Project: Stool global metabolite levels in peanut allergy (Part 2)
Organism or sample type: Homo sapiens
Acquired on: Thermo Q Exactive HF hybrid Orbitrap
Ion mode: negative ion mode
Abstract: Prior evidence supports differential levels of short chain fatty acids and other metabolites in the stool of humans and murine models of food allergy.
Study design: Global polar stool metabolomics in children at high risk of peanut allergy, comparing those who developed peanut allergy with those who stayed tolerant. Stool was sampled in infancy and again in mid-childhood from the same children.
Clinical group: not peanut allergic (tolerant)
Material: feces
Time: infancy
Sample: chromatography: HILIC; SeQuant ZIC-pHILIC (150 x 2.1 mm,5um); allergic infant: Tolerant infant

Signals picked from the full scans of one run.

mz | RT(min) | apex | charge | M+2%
150.0306 | 4.71 | 3.5e4 | - | -
117.0773 | 4.73 | 1.8e5 | - | -
116.9336 | 4.73 | 8.4e4 | - | -
113.0234 | 4.73 | 7.1e4 | - | -
198.0401 | 4.73 | 5.5e4 | - | -
91.0389 | 4.73 | 4.6e4 | - | -
151.0396 | 4.73 | 4.3e4 | - | -
195.0159 | 4.73 | 4.2e4 | - | -
111.0191 | 4.76 | 1.5e5 | - | -
106.0402 | 4.76 | 1.1e5 | - | -
96.9689 | 4.76 | 6.6e4 | - | -
195.1145 | 4.76 | 6.0e4 | - | -
129.0549 | 4.76 | 5.8e4 | - | -
71.0127 | 4.76 | 5.1e4 | - | -
95.9793 | 4.76 | 4.9e4 | - | -
103.0392 | 4.76 | 4.1e4 | - | -
87.0585 | 4.77 | 1.4e5 | - | -
116.0710 | 4.77 | 7.5e4 | - | -
105.9351 | 4.77 | 7.3e4 | - | -
143.0705 | 4.77 | 6.3e4 | - | -
241.0826 | 4.77 | 6.1e4 | - | -
152.9855 | 4.77 | 4.8e4 | - | -
125.8985 | 4.77 | 4.3e4 | - | -
115.0755 | 4.80 | 1.2e5 | - | -
128.0345 | 4.80 | 7.4e4 | - | -
131.0343 | 4.80 | 5.3e4 | - | -
151.0397 | 4.80 | 4.1e4 | - | -
117.0320 | 4.82 | 1.7e5 | - | -
129.0550 | 4.82 | 7.7e4 | - | -
157.0503 | 4.82 | 5.1e4 | - | -
85.0282 | 4.82 | 4.7e4 | - | -
152.0822 | 4.82 | 4.4e4 | - | -
189.0953 | 4.82 | 4.1e4 | - | -
117.0780 | 4.84 | 1.7e5 | - | -
171.1023 | 4.84 | 6.9e4 | - | -
115.0393 | 4.84 | 5.9e4 | - | -
174.9856 | 4.84 | 4.7e4 | - | -
152.9858 | 4.84 | 4.0e4 | - | -
130.0867 | 4.87 | 9.3e4 | - | -
229.5825 | 4.87 | 4.2e4 | - | -
256.2363 | 4.87 | 4.0e4 | - | -
188.9388 | 4.87 | 3.8e4 | - | -
272.1614 | 4.87 | 3.5e4 | - | -
234.0803 | 4.89 | 1.0e5 | - | -
92.0207 | 4.89 | 7.7e4 | - | -
101.0234 | 4.89 | 7.6e4 | - | -
166.9569 | 4.89 | 6.6e4 | - | -
131.0342 | 4.89 | 5.8e4 | - | -
105.9351 | 4.89 | 5.3e4 | - | -
161.0451 | 4.89 | 5.1e4 | - | -
103.9980 | 4.89 | 5.0e4 | - | -
151.0167 | 4.89 | 4.2e4 | - | -
142.0495 | 4.89 | 3.7e4 | - | -
117.0771 | 4.91 | 1.5e5 | - | -
395.1192 | 4.91 | 9.0e4 | - | -
83.0127 | 4.91 | 7.7e4 | - | -
184.0612 | 4.91 | 5.4e4 | - | -
205.0168 | 4.91 | 5.2e4 | - | -
243.0871 | 4.91 | 4.1e4 | - | -
323.0983 | 4.91 | 4.1e4 | - | -
150.0555 | 4.91 | 3.8e4 | - | -
123.9014 | 4.94 | 6.5e4 | - | -
363.1082 | 4.94 | 5.3e4 | - | -
262.0926 | 4.94 | 4.6e4 | - | -
237.1240 | 4.94 | 4.4e4 | - | -
245.0927 | 4.94 | 4.4e4 | - | -
77.9481 | 4.94 | 4.3e4 | - | -
361.2230 | 4.94 | 4.1e4 | - | -
152.0537 | 4.96 | 1.3e5 | - | -
232.1186 | 4.96 | 6.7e4 | - | -
142.0503 | 4.96 | 6.3e4 | - | -
145.0500 | 4.96 | 4.5e4 | - | -
145.0860 | 4.96 | 4.4e4 | - | -
285.1706 | 4.98 | 1.8e5 | - | -
171.0655 | 4.98 | 1.0e5 | - | -
87.0729 | 4.98 | 7.3e4 | - | -
100.0390 | 4.98 | 6.6e4 | - | -
93.0001 | 4.98 | 5.7e4 | - | -
485.2213 | 4.98 | 4.8e4 | - | -
126.0374 | 5.00 | 1.0e5 | - | -
265.1193 | 5.00 | 8.5e4 | - | -
125.0598 | 5.00 | 8.2e4 | - | -
263.0771 | 5.00 | 6.3e4 | - | -
98.0238 | 5.00 | 6.0e4 | - | -
159.0659 | 5.00 | 5.0e4 | - | -
229.0806 | 5.02 | 2.1e5 | - | -
302.1718 | 5.02 | 1.8e5 | - | -
300.1348 | 5.02 | 1.7e5 | 1 | -
220.1782 | 5.02 | 1.5e5 | - | -
100.0395 | 5.02 | 1.3e5 | - | -
193.9942 | 5.02 | 1.2e5 | - | -
101.0233 | 5.02 | 1.1e5 | - | -
245.1392 | 5.02 | 9.1e4 | - | -
119.0157 | 5.02 | 8.0e4 | - | -
170.0813 | 5.02 | 7.4e4 | - | -
122.9669 | 5.02 | 5.4e4 | - | -
86.3657 | 5.02 | 4.7e4 | - | -
195.1155 | 5.04 | 1.2e5 | - | -
119.0164 | 5.04 | 1.1e5 | - | -
301.0750 | 5.04 | 8.3e4 | - | -
92.0204 | 5.04 | 7.8e4 | - | -
227.2012 | 5.04 | 7.6e4 | - | -
119.0704 | 5.04 | 3.7e4 | - | -
107.8801 | 5.04 | 3.7e4 | - | -
177.0760 | 5.06 | 2.2e5 | - | -
73.0283 | 5.06 | 2.1e5 | - | -
106.0398 | 5.06 | 1.6e5 | - | -
131.0704 | 5.06 | 1.3e5 | - | -
460.1307 | 5.06 | 7.7e4 | - | -
280.0756 | 5.06 | 7.3e4 | - | -
107.8754 | 5.06 | 6.1e4 | - | -
115.0756 | 5.09 | 1.2e5 | - | -
114.9354 | 5.09 | 8.8e4 | - | -
135.0443 | 5.09 | 8.5e4 | - | -
150.0554 | 5.09 | 7.7e4 | - | -
194.0454 | 5.09 | 7.4e4 | - | -
88.0392 | 5.09 | 7.3e4 | - | -
490.2307 | 5.09 | 6.7e4 | - | -
90.9701 | 5.09 | 6.6e4 | - | -
77.7485 | 5.09 | 3.9e4 | - | -
77.8135 | 5.09 | 3.9e4 | - | -
293.0877 | 5.11 | 2.4e5 | - | -
262.0693 | 5.11 | 1.7e5 | - | -
143.1068 | 5.11 | 1.6e5 | - | -
235.1700 | 5.11 | 8.0e4 | - | -
171.1388 | 5.11 | 5.5e4 | - | -
86.3607 | 5.13 | 7.6e4 | - | -
70.6920 | 5.13 | 4.6e4 | - | -
77.8279 | 5.13 | 3.5e4 | - | -
193.0499 | 5.15 | 2.1e5 | - | -
181.0497 | 5.15 | 1.2e5 | - | -
195.0173 | 5.15 | 1.2e5 | - | -
119.0338 | 5.15 | 1.1e5 | - | -
77.7940 | 5.15 | 4.3e4 | - | -
85.0291 | 5.15 | 4.2e4 | - | -
77.8163 | 5.15 | 4.2e4 | - | -
143.1069 | 5.17 | 1.2e5 | - | -
121.7775 | 5.17 | 4.0e4 | - | -
77.8165 | 5.17 | 3.6e4 | - | -
77.7889 | 5.17 | 3.6e4 | - | -
237.1241 | 5.17 | 3.5e4 | - | -
129.0291 | 5.19 | 1.6e5 | - | -
119.0493 | 5.19 | 1.6e5 | - | -
89.0509 | 5.19 | 1.2e5 | - | -
244.1174 | 5.19 | 1.1e5 | - | -
208.0607 | 5.19 | 1.1e5 | - | -
244.1123 | 5.19 | 1.1e5 | - | -
77.9399 | 5.19 | 4.8e4 | - | -
187.0365 | 5.19 | 3.7e4 | - | -
114.0549 | 5.19 | 3.6e4 | - | -
87.0342 | 5.21 | 2.1e5 | - | -
121.0649 | 5.21 | 1.8e5 | - | -
165.0160 | 5.21 | 1.7e5 | - | -
101.0233 | 5.21 | 9.7e4 | - | -
77.9362 | 5.21 | 7.9e4 | - | -
107.8705 | 5.21 | 7.6e4 | - | -
77.7749 | 5.21 | 4.3e4 | - | -
187.0602 | 5.21 | 4.3e4 | - | -
85.0013 | 5.21 | 3.7e4 | - | -
70.6914 | 5.23 | 4.3e4 | - | -
229.0348 | 5.23 | 3.8e4 | - | -
77.9383 | 5.23 | 3.7e4 | - | -
267.0873 | 5.23 | 3.7e4 | - | -
183.0320 | 5.23 | 3.6e4 | - | -
392.1195 | 5.25 | 1.7e5 | - | -
119.0342 | 5.25 | 1.6e5 | - | -
397.1344 | 5.25 | 1.5e5 | - | -
232.1376 | 5.25 | 1.0e5 | - | -
140.9773 | 5.25 | 9.9e4 | - | -
121.7758 | 5.25 | 6.6e4 | - | -
77.8272 | 5.25 | 5.1e4 | - | -
77.7711 | 5.25 | 3.4e4 | - | -
144.9748 | 5.27 | 2.1e5 | - | -
157.1225 | 5.27 | 1.7e5 | - | -
279.1349 | 5.27 | 1.7e5 | - | -
171.1384 | 5.27 | 1.1e5 | - | -
86.3558 | 5.27 | 9.8e4 | - | -
77.9371 | 5.27 | 4.9e4 | - | -
184.4664 | 5.27 | 4.6e4 | - | -
216.4904 | 5.27 | 4.0e4 | - | -
122.9662 | 5.27 | 3.9e4 | - | -
159.0534 | 5.27 | 3.7e4 | - | -
165.0167 | 5.30 | 2.3e5 | - | -
177.0397 | 5.30 | 1.0e5 | - | -
107.8712 | 5.30 | 9.2e4 | - | -
121.0650 | 5.32 | 2.3e5 | - | -
247.0455 | 5.32 | 1.0e5 | - | -
240.0357 | 5.32 | 1.0e5 | - | -
86.3591 | 5.32 | 4.7e4 | - | -
77.7963 | 5.32 | 4.4e4 | - | -
77.7612 | 5.32 | 4.0e4 | - | -
253.1079 | 5.34 | 1.9e5 | - | -
89.0504 | 5.34 | 1.7e5 | - | -
222.0908 | 5.34 | 1.6e5 | - | -
488.2409 | 5.34 | 1.3e5 | - | -
115.0752 | 5.34 | 1.2e5 | - | -
143.0705 | 5.34 | 9.7e4 | - | -
90.9701 | 5.34 | 5.5e4 | - | -
245.1141 | 5.34 | 3.9e4 | - | -
71.4663 | 5.34 | 3.8e4 | - | -
